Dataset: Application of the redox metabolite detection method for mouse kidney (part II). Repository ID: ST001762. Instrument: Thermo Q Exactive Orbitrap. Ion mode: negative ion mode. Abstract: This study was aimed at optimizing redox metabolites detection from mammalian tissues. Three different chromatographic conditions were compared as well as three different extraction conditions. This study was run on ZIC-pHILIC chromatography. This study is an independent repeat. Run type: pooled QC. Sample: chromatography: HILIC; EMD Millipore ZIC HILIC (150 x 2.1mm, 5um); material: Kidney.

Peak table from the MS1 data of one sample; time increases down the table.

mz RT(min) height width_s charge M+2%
293.997 6.64 7.3e4 26 - -
294.994 6.64 3.4e5 22 - -
96.977 6.64 3.0e5 21 - -
310.878 6.64 6.3e4 33 - -
134.973 6.64 5.5e4 93 - -
390.982 6.64 5.3e4 18 - -
152.981 6.64 4.8e4 76 - -
221.182 6.67 4.1e4 3 - -
316.152 6.69 5.9e4 15 - -
169.087 6.69 4.9e4 15 - -
243.062 6.72 3.4e5 20 - -
188.939 6.72 3.1e5 94 - -
213.001 6.72 1.4e5 27 - -
293.114 6.72 9.5e4 15 1 -
193.024 6.72 9.0e4 30 - -
252.994 6.72 7.4e4 13 - -
343.053 6.72 6.4e4 13 - -
223.028 6.72 5.9e4 4 - -
304.068 6.72 5.0e4 15 - -
366.980 6.72 4.0e4 3 - -
156.955 6.72 4.0e4 19 - -
250.948 6.72 3.7e4 9 - -
122.968 6.74 3.8e5 75 - -
115.004 6.74 1.4e5 28 - -
320.896 6.74 1.1e5 81 - -
333.019 6.74 1.0e5 19 - -
74.993 6.74 5.0e4 81 - -
242.028 6.74 4.9e4 17 - -
318.966 6.74 4.9e4 21 - -
259.130 6.77 2.6e5 18 - -
184.968 6.77 7.5e4 96 - -
94.984 6.77 6.9e4 13 - -
149.097 6.77 6.1e4 84 - -
192.034 6.77 5.8e4 36 - -
248.925 6.77 5.1e4 13 - -
303.060 6.77 4.8e4 15 - -
180.034 6.77 4.7e4 24 - -
234.158 6.77 4.2e4 4 - -
244.066 6.77 4.0e4 15 - -
187.098 6.79 9.4e4 27 - -
